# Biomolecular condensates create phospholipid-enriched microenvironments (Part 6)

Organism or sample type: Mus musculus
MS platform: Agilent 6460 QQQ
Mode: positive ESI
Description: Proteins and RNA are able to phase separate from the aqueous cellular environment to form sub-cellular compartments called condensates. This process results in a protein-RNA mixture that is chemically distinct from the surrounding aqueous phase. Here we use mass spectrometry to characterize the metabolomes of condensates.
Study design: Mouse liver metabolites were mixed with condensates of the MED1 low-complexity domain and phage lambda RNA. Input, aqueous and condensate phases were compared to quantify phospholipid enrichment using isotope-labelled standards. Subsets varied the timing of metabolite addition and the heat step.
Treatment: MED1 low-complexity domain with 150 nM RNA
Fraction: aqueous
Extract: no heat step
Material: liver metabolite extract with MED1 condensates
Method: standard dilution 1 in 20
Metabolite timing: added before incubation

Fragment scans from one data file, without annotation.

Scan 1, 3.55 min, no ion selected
(605.6000,100)

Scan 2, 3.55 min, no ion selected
(649.5000,100)

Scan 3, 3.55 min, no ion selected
(184.1000,100)

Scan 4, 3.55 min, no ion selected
(627.5000,100)

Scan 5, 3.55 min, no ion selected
(625.5000,100)

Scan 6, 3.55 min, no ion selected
(623.5000,100)

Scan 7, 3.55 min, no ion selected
(570.6000,100)

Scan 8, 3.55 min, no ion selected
(605.6000,100)

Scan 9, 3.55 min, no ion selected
(603.5000,100)

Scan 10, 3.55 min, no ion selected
(601.5000,100)

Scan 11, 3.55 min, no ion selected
(599.5000,100)

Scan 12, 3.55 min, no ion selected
(184.1000,100)
